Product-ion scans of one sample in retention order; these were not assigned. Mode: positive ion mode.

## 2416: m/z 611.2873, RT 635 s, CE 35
195.153 14.44
397.259 42.02
398.229 83.59
399.272 20.73
437.156 12.02
448.234 40.70
449.244 100.00
450.345 25.12
578.214 21.28
579.365 11.80

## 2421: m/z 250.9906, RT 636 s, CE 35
136.142 15.56
174.195 21.98
180.185 13.01
205.071 12.05
207.018 8.89
209.061 11.44
210.001 14.67
232.886 77.00
235.028 100.00
243.146 17.14

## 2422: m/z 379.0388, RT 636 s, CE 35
310.019 31.10
310.992 100.00

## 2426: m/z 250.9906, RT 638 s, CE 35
136.079 9.30
174.170 10.31
180.163 8.20
205.052 9.75
209.036 7.30
210.070 10.11
222.920 10.88
233.052 54.79
234.986 100.00
243.059 13.02

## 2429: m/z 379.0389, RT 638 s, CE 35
309.971 33.23
310.938 100.00

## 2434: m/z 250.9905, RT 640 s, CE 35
174.189 10.54
180.196 10.93
204.998 10.04
207.069 8.16
209.099 5.10
210.040 8.03
223.027 7.58
232.186 6.54
233.057 43.80
234.894 100.00

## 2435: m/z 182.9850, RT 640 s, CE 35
136.162 8.26
137.145 7.80
141.951 100.00
165.080 29.30
166.112 32.84

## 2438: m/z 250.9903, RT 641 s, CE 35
136.149 9.35
174.069 18.91
180.091 8.39
204.968 10.98
209.093 15.76
210.059 8.09
223.033 8.07
233.098 62.35
234.901 100.00
243.054 9.12

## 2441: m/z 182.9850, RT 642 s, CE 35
136.080 6.18
137.117 6.71
142.062 100.00
165.075 24.17
166.088 28.25

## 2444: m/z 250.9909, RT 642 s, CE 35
136.124 9.31
173.108 10.51
174.151 12.94
205.057 8.45
206.936 8.24
210.047 16.75
223.067 9.63
233.062 58.64
235.013 100.00
243.203 8.77

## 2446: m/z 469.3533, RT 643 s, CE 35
340.116 20.17
378.939 30.30
423.091 31.45
424.099 36.94
427.890 50.29
429.018 28.03
444.204 36.25
450.858 100.00
452.955 27.78
460.729 24.43

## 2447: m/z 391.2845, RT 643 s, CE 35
149.133 100.00
167.039 21.81
279.082 26.71
293.077 2.37
315.071 2.52
345.014 2.94
346.153 2.15
349.943 2.25
372.947 4.14

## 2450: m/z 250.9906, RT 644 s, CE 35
136.077 12.65
174.019 18.21
180.059 7.67
205.040 11.19
206.956 6.48
210.003 15.12
223.032 16.48
232.995 56.10
234.937 100.00
243.217 13.15

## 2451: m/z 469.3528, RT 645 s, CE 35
307.094 17.94
334.085 16.91
371.183 40.26
422.709 18.14
423.918 23.95
427.968 55.18
436.790 21.23
450.871 100.00
454.055 24.93
454.744 22.39

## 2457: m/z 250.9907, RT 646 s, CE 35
174.112 10.68
180.168 7.14
205.066 4.34
207.052 4.60
208.870 7.70
209.976 10.59
222.981 7.70
232.941 59.42
234.946 100.00
243.009 6.56

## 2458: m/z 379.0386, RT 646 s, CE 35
310.007 30.57
310.989 100.00

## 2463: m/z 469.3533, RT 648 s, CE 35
353.257 23.84
423.089 100.00
424.144 48.85
425.003 17.10
427.086 17.55
427.964 34.81
450.387 30.32
451.099 76.12
453.070 66.41
454.978 41.16

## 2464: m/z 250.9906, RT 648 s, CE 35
172.797 8.59
173.999 12.36
205.097 9.96
206.931 12.34
208.849 12.17
209.919 20.70
223.024 11.84
232.919 68.12
234.986 100.00
243.191 12.23

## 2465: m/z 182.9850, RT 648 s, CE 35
136.139 9.95
137.149 6.81
141.948 100.00
164.089 2.75
165.077 39.40
166.058 26.46

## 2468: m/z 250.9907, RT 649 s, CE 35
136.123 13.22
174.133 8.77
180.058 6.41
205.190 8.10
206.877 14.15
209.038 10.87
210.083 9.72
223.014 13.39
233.043 76.56
234.898 100.00

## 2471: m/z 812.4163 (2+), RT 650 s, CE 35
666.748 17.38
680.166 25.90
680.993 57.03
723.633 16.67
736.747 45.48
737.367 100.00
737.986 36.21
789.163 33.98
1165.533 14.28
1166.554 18.96

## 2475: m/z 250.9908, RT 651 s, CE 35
136.105 8.73
174.156 12.85
180.046 8.19
205.129 8.54
207.093 8.12
210.045 9.75
222.930 12.50
232.960 80.86
234.937 100.00
243.072 6.48

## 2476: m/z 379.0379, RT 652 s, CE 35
310.124 44.07
311.012 100.00

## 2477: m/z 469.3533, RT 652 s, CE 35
323.691 33.33
379.003 19.97
422.800 73.58
424.045 70.95
427.480 96.04
428.088 30.62
451.160 100.00
453.137 72.61
454.025 47.63
459.715 38.55

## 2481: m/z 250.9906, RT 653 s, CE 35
174.058 20.25
180.088 8.13
205.040 13.05
207.168 12.01
208.962 7.99
210.062 18.98
223.073 9.19
233.083 78.17
234.938 100.00
243.074 9.86

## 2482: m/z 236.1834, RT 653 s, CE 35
86.118 62.65
151.100 9.39
166.053 100.00
221.166 3.03

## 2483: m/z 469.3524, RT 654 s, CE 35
378.967 31.64
380.902 22.06
422.945 100.00
423.847 54.20
427.986 29.93
441.722 20.53
451.019 64.94
453.042 18.07
454.923 24.90
457.053 20.13

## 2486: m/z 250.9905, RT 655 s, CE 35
136.183 9.67
174.186 16.17
180.060 7.96
206.937 12.81
209.021 12.61
210.016 17.20
223.025 9.47
233.086 64.60
234.906 100.00
236.065 5.20

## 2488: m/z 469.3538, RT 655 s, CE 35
377.173 11.77
378.821 17.80
382.047 14.22
399.475 16.43
422.947 100.00
424.056 15.75
428.008 16.08
438.917 13.31
450.907 73.39
452.894 27.25

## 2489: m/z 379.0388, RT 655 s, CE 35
309.975 32.03
310.962 100.00

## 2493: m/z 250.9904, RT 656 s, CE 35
135.974 10.17
174.125 13.07
180.192 9.21
205.053 9.95
207.018 7.42
210.003 13.20
223.038 8.44
233.055 84.13
234.955 100.00
242.850 7.51

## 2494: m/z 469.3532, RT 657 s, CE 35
378.901 100.00
396.316 26.22
407.069 38.23
422.902 93.60
424.116 50.68
427.050 45.07
428.104 95.80
451.130 95.31
452.916 60.35
454.031 40.60

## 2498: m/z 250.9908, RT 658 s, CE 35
136.075 12.63
166.165 8.09
174.171 14.15
180.130 9.74
207.066 9.09
208.935 10.83
209.954 15.65
222.921 11.46
232.972 70.36
235.027 100.00

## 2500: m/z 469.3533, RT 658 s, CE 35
347.882 26.81
355.846 27.39
370.867 23.50
423.011 69.87
424.019 50.78
427.911 36.65
442.155 90.82
450.868 100.00
453.004 32.37
455.066 20.01

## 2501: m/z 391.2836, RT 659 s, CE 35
149.073 100.00
167.001 31.59
260.886 7.46
278.905 22.77
293.045 4.25
308.304 3.07
314.918 5.62
372.983 10.63
373.877 4.08
382.469 2.66

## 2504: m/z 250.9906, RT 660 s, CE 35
173.165 7.28
174.115 10.14
180.179 7.60
205.035 12.19
206.894 7.70
209.201 11.11
210.117 11.96
222.957 13.92
233.175 56.35
234.930 100.00

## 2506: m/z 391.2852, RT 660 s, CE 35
149.148 100.00
167.071 22.78
279.051 35.28
344.849 3.24
346.006 3.97
349.834 2.42
373.241 3.16

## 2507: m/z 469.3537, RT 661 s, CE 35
362.876 37.77
381.026 37.70
382.018 40.06
423.077 100.00
424.180 56.15
425.207 35.47
427.656 78.22
436.067 34.57
437.786 36.94
450.987 70.26

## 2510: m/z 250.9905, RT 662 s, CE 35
174.155 18.63
180.072 8.35
205.131 8.64
207.095 13.53
209.031 9.01
210.056 14.53
222.877 10.66
232.984 68.85
234.906 100.00
243.145 14.99

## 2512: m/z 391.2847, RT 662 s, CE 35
149.091 100.00
167.105 20.08
260.060 3.46
260.766 5.37
278.961 28.56
329.249 2.08
345.056 2.48
373.086 5.29

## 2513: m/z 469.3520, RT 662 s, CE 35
339.036 43.77
381.696 23.17
422.712 100.00
423.800 51.66
427.835 43.80
446.022 28.93
450.918 73.63
453.098 34.99
453.921 37.62
454.992 21.72

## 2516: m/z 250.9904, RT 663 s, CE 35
136.082 15.59
174.149 14.10
204.934 11.95
206.920 10.05
209.164 12.30
210.061 13.39
223.027 14.76
233.014 85.30
235.034 100.00
243.271 13.09

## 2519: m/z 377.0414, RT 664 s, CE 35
307.967 32.28
309.036 100.00

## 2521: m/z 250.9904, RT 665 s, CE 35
136.036 11.76
174.103 16.46
180.094 10.14
205.040 9.22
207.127 9.17
208.922 7.21
209.939 12.42
223.028 11.30
232.924 87.84
235.034 100.00

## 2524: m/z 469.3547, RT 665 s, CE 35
371.076 42.33
379.041 40.72
379.787 23.08
423.006 63.23
424.058 75.20
428.011 83.20
450.940 100.00
452.132 26.42
453.086 83.84
454.046 52.59

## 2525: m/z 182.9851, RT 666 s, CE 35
136.163 9.74
141.998 100.00
164.093 3.45
165.056 40.77
166.053 20.50

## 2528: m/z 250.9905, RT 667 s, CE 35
136.102 10.33
174.192 11.69
180.132 8.42
205.153 6.09
206.989 4.77
209.989 7.12
223.002 11.60
232.887 72.22
235.031 100.00
243.041 4.35

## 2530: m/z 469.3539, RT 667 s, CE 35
361.155 31.20
377.147 20.78
419.998 21.77
422.854 63.48
423.968 44.17
427.931 100.00
448.270 26.32
450.879 71.34
452.014 30.54
453.086 50.49

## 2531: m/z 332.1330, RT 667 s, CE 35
152.189 6.82
170.075 6.85
314.168 100.00

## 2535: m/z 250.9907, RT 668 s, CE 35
136.126 11.42
174.079 13.35
180.123 5.94
205.043 11.18
207.092 9.41
209.014 7.68
209.942 15.93
223.132 11.45
232.931 95.07
234.881 100.00

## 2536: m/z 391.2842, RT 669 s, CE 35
149.034 100.00
167.078 27.00
278.963 22.03
370.659 2.03
373.161 4.50

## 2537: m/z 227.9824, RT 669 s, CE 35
116.084 4.44
166.032 6.38
182.063 16.70
184.118 6.46
186.989 100.00
200.051 10.40
207.140 4.52
209.192 6.77
210.077 18.48
211.092 7.42

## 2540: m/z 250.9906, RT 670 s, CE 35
136.096 8.81
180.155 5.55
204.934 10.35
207.032 6.35
209.014 4.39
209.985 16.67
223.122 12.01
233.134 53.22
235.020 100.00
243.203 6.74

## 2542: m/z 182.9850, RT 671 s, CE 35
136.125 6.80
141.989 100.00
164.010 2.09
165.016 29.52
166.088 26.54

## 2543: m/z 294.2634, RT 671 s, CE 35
247.831 4.39
249.059 100.00
250.024 5.62
251.169 3.47
252.880 6.56
275.968 3.38
277.100 2.30
279.065 3.35

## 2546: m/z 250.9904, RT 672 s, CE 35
136.121 8.10
174.140 16.98
180.153 7.80
207.110 9.85
209.018 10.74
210.001 14.43
223.121 10.75
232.922 76.66
234.944 100.00
242.852 9.53

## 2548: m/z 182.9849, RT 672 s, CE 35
136.151 8.61
141.998 100.00
164.106 2.81
165.004 34.55
166.020 26.93

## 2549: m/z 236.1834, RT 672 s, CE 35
151.077 8.25
166.046 100.00
221.168 4.21

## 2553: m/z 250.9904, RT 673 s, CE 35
136.178 8.57
174.158 21.29
180.109 6.61
205.094 11.35
206.985 8.51
209.876 13.20
223.055 8.75
232.999 67.29
235.001 100.00
243.030 9.54

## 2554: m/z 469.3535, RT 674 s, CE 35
216.165 18.95
370.926 24.34
381.091 19.35
395.983 21.18
423.015 44.41
424.087 54.59
427.934 32.96
451.014 100.00
452.751 18.01
453.666 17.74

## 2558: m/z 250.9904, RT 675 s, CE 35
136.156 9.80
174.218 13.81
180.111 10.72
205.080 11.70
207.024 7.89
209.202 7.05
210.029 15.71
222.948 9.14
233.055 60.30
234.919 100.00

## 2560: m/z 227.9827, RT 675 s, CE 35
122.134 3.85
155.944 4.98
180.088 4.54
182.056 26.51
186.908 100.00
199.785 9.40
205.072 12.39
209.258 11.38
210.020 19.96
211.097 5.04

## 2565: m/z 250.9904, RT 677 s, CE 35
136.053 11.54
174.153 21.90
180.073 10.78
204.926 17.63
207.036 12.62
209.126 11.21
209.967 18.90
222.972 14.84
233.015 91.50
234.937 100.00

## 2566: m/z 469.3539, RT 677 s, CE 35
371.154 22.66
378.267 22.67
379.051 25.59
381.010 19.70
422.712 100.00
423.461 57.62
428.183 45.85
442.144 46.66
451.048 36.91
452.952 31.71

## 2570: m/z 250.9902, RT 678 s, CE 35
174.192 12.19
180.119 8.64
205.128 8.44
207.058 10.63
209.033 7.83
209.995 21.66
222.787 15.70
233.080 52.05
235.009 100.00
243.019 9.41

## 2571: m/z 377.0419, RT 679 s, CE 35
307.982 31.74
308.961 100.00

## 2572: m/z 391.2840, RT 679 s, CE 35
149.088 100.00
166.952 23.66
278.963 32.28
373.026 3.41

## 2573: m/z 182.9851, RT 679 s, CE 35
136.130 9.77
141.963 100.00
164.090 2.47
165.075 35.11
166.071 30.49

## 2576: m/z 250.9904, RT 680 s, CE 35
136.144 7.93
174.221 14.48
180.116 11.84
205.138 7.35
207.136 8.95
208.916 8.08
209.912 13.68
222.839 13.56
232.989 69.87
234.931 100.00

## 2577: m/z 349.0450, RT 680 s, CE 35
232.060 29.10
232.966 8.12
249.897 6.89
260.737 6.71
302.167 25.76
303.141 100.00
304.056 12.88
304.794 10.19
308.114 8.89
330.882 33.40

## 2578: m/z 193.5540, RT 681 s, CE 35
114.118 21.52
117.098 12.88
147.049 53.03
148.982 100.00
152.029 58.50
153.017 13.96
165.023 15.83
175.986 84.52
177.039 81.49
178.074 90.82

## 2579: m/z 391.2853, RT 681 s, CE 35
149.110 100.00
166.996 26.25
260.162 4.82
260.876 7.01
278.943 18.64
303.869 2.73
344.931 3.27
346.038 6.55
349.874 3.76
372.983 4.90

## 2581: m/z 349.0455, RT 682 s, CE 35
232.045 25.68
233.071 10.27
246.957 7.89
258.811 8.97
302.211 15.59
303.159 100.00
304.011 15.54
305.045 7.45
307.987 11.98
330.899 30.15

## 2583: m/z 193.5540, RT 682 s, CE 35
114.044 16.88
147.078 47.80
149.003 95.46
151.997 57.81
153.056 19.60
164.962 20.47
175.196 63.67
175.923 89.01
176.987 100.00
178.023 71.19

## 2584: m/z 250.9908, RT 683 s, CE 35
166.133 8.59
174.078 16.65
180.104 11.61
207.108 8.87
208.965 10.75
210.000 16.05
222.966 15.89
232.887 80.66
234.988 100.00
243.172 12.39

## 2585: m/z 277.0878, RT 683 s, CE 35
155.026 20.58
187.045 22.44
189.000 37.40
204.918 26.17
210.934 18.92
217.055 34.28
231.156 33.98
232.754 22.61
235.244 100.00
259.206 25.85

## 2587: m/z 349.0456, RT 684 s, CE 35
136.158 7.31
137.051 9.81
231.923 18.91
232.949 7.32
302.066 19.38
303.107 100.00
303.963 15.16
304.810 14.26
307.782 17.09
331.077 35.82

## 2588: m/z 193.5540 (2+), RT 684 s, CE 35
114.040 16.00
147.083 29.52
149.078 100.00
151.879 66.55
165.074 19.34
175.163 42.70
176.063 56.20
176.998 63.23
177.995 46.78
179.059 14.71

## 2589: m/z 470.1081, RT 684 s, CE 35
276.012 10.86
322.032 3.21
335.854 3.99
360.142 4.60
377.986 19.68
423.962 100.00

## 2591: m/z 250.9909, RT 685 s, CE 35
136.120 20.02
173.934 18.53
180.014 18.44
205.081 7.47
210.058 7.79
222.957 17.15
227.743 5.57
232.950 63.18
234.969 100.00
243.075 9.89

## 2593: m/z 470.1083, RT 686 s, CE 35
276.047 10.97
322.107 2.98
335.846 4.23
360.055 4.96
378.016 19.38
423.967 100.00

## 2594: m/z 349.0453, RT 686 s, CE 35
171.956 12.13
231.926 53.27
233.072 14.34
247.069 23.49
249.825 18.57
302.039 36.40
303.057 100.00
304.058 26.12
331.012 77.34
333.036 11.02

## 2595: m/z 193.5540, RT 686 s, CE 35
114.081 15.14
147.084 36.89
149.011 100.00
152.047 48.54
165.083 15.03
175.077 59.33
176.093 56.01
177.046 59.77
178.039 67.58
179.008 16.00

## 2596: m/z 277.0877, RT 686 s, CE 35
129.094 22.42
155.104 22.42
187.027 23.51
189.103 61.38
199.049 32.57
211.032 30.96
217.083 62.94
231.163 51.95
235.183 100.00
259.074 22.61

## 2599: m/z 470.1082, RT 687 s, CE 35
275.986 10.21
322.022 3.06
335.861 4.38
360.115 4.09
377.976 19.45
424.038 100.00

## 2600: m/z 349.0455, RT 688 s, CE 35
137.104 14.97
231.945 52.34
232.917 18.55
247.050 22.14
282.988 17.59
302.208 45.68
303.122 100.00
304.194 24.88
317.788 17.81
331.020 58.64

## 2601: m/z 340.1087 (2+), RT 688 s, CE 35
145.063 11.10
162.944 20.62
208.965 7.96
212.884 16.85
235.868 100.00
295.908 5.28
316.902 34.69
364.993 3.15
424.923 27.56
471.104 62.94

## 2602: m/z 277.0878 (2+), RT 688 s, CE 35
187.032 22.55
189.022 70.26
199.030 39.28
201.114 33.13
211.068 53.22
216.977 94.78
230.968 40.31
233.126 29.39
235.111 100.00
258.918 24.45

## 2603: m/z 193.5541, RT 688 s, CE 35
147.022 31.40
149.056 72.02
149.998 17.77
152.081 47.22
165.102 20.54
175.192 58.25
176.013 63.72
177.047 100.00
177.965 83.94
178.993 25.44

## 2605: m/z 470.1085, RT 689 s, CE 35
275.980 9.58
322.072 2.55
335.881 4.38
360.068 4.30
377.951 19.07
387.807 2.08
424.002 100.00

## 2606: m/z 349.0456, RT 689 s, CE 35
136.118 15.43
232.040 43.51
233.020 15.64
247.019 19.27
276.986 12.48
302.037 18.70
303.127 100.00
304.019 26.86
331.116 75.78
332.944 12.35

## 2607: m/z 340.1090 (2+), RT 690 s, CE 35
145.101 9.59
162.981 20.00
208.937 9.10
212.537 6.08
213.177 11.95
235.911 100.00
295.902 7.21
316.898 33.62
425.048 27.64
470.986 60.89

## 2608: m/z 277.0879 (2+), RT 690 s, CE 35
187.046 35.21
189.029 51.71
199.084 27.32
204.842 30.59
211.060 81.49
216.985 78.81
231.092 51.86
233.060 40.62
235.113 100.00
259.123 39.26

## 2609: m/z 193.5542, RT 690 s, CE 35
114.013 21.75
147.100 50.10
149.004 91.16
151.872 100.00
165.074 34.84
175.095 54.15
176.069 66.55
177.077 69.34
178.052 92.58
179.008 20.62

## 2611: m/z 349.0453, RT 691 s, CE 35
136.142 19.02
231.868 44.17
233.014 25.02
247.106 16.80
283.090 14.33
303.169 100.00
303.861 47.00
304.882 14.88
307.840 15.70
331.109 62.26

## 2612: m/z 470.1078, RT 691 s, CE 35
275.999 10.79
322.026 3.51
335.869 4.91
360.086 4.86
378.026 19.08
423.970 100.00

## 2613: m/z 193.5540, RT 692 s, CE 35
113.963 27.00
146.956 58.30
148.986 100.00
152.097 49.63
165.123 13.96
175.035 58.74
175.998 75.93
176.938 85.01
177.998 79.10
178.948 21.03

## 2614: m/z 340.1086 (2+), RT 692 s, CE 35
144.976 9.84
162.946 17.94
192.148 3.96
208.908 10.58
212.959 19.38
235.883 100.00
295.880 8.42
316.889 30.44
424.930 27.56
470.996 57.62

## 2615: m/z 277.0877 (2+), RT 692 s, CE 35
175.162 19.48
189.084 66.55
205.049 25.83
210.981 31.47
217.061 43.75
231.012 62.99
233.056 42.09
235.163 100.00
249.128 21.26
259.143 31.71

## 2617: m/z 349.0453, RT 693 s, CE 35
172.218 10.08
231.921 52.98
249.939 14.04
302.100 22.00
303.132 100.00
303.965 23.30
304.868 17.05
308.111 18.07
330.887 33.84
339.840 16.09

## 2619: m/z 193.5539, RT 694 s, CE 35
117.102 13.20
147.011 54.88
148.957 100.00
152.014 45.68
165.080 16.13
175.026 53.76
175.912 50.59
176.981 54.44
178.065 48.71
179.116 13.55

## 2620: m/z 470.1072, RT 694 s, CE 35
276.002 9.91
321.962 2.98
335.853 3.80
360.075 4.98
378.028 18.07
387.965 2.06
423.991 100.00

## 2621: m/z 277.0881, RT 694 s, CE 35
189.096 43.70
201.228 23.22
204.912 41.58
207.187 31.23
217.116 27.42
231.086 52.10
233.054 22.89
235.134 100.00
235.891 36.28
258.933 44.60

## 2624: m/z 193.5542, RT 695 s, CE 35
114.044 13.70
147.081 48.22
149.059 100.00
151.912 74.32
152.945 14.20
165.039 24.48
175.069 38.50
175.988 75.93
176.949 76.42
177.955 67.09

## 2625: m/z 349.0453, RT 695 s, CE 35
232.019 30.93
233.153 9.62
258.901 7.43
303.160 100.00
304.001 14.47
305.078 9.22
307.990 11.52
330.916 62.45
334.174 11.41
336.878 7.88

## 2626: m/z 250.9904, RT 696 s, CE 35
136.105 10.44
173.167 5.22
174.132 12.79
180.189 10.83
205.107 8.78
209.065 7.66
209.936 8.03
222.985 8.58
232.946 81.79
235.029 100.00

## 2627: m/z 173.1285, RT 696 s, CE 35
99.033 25.20
117.054 11.82
126.995 25.78
131.169 39.11
132.083 100.00
143.119 12.76
145.110 20.47
155.097 53.91
161.147 51.46
164.005 14.70

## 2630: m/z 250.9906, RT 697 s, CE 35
136.182 10.22
174.212 10.11
180.184 6.81
205.117 9.01
209.147 10.79
210.049 13.94
232.211 6.59
233.018 60.60
235.026 100.00
243.216 6.56

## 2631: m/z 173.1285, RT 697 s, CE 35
99.099 22.85
116.874 11.98
127.092 26.12
130.149 9.77
131.099 32.76
132.021 100.00
142.904 15.44
145.058 29.32
155.036 30.13
161.148 28.78

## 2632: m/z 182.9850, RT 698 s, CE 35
136.149 10.00
137.179 7.12
141.962 100.00
165.097 36.25
166.121 28.17

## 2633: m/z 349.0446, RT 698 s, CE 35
231.789 26.73
232.865 9.97
242.875 10.28
249.293 11.13
287.015 11.34
302.127 21.62
303.111 100.00
304.987 15.41
308.057 15.17
331.090 42.31

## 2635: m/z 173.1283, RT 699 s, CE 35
115.070 3.60
117.119 4.22
127.105 18.30
129.142 5.85
132.103 100.00
143.108 14.97
145.103 12.88
150.064 4.76
155.090 38.55
156.184 11.14

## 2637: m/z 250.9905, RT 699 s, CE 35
136.164 9.20
174.090 10.49
180.165 10.74
204.935 6.93
207.034 6.71
209.091 11.65
210.044 12.84
223.044 9.59
233.008 58.64
235.001 100.00

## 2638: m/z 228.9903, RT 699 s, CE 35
69.980 16.72
102.127 12.45
142.159 98.88
147.186 11.27
166.983 23.12
170.187 14.17
182.924 29.96
188.001 40.55
205.901 9.74
211.176 100.00

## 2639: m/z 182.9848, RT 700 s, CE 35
136.088 7.41
137.114 5.94
141.994 100.00
165.055 31.05
166.108 26.54

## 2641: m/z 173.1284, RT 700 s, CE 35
99.022 15.61
117.110 11.56
127.036 25.71
131.995 100.00
143.070 15.08
145.033 13.04
150.150 9.72
155.022 25.93
156.044 6.98
161.037 25.93

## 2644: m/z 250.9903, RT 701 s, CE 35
136.125 13.07
174.074 17.16
205.117 7.97
207.018 9.28
208.933 12.68
209.960 9.13
223.096 7.65
232.923 62.35
234.899 100.00
243.008 7.71

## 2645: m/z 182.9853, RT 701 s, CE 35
136.140 5.61
137.162 5.44
141.989 100.00
165.029 21.61
166.052 24.01

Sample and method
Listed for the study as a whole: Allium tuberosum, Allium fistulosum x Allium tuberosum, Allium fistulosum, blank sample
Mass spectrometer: LTQ-FT (Thermo Fisher Scientific)
Sample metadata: tissue: leaf; organism: Allium fistulosum; cultivar: Nissatonegi
Dataset: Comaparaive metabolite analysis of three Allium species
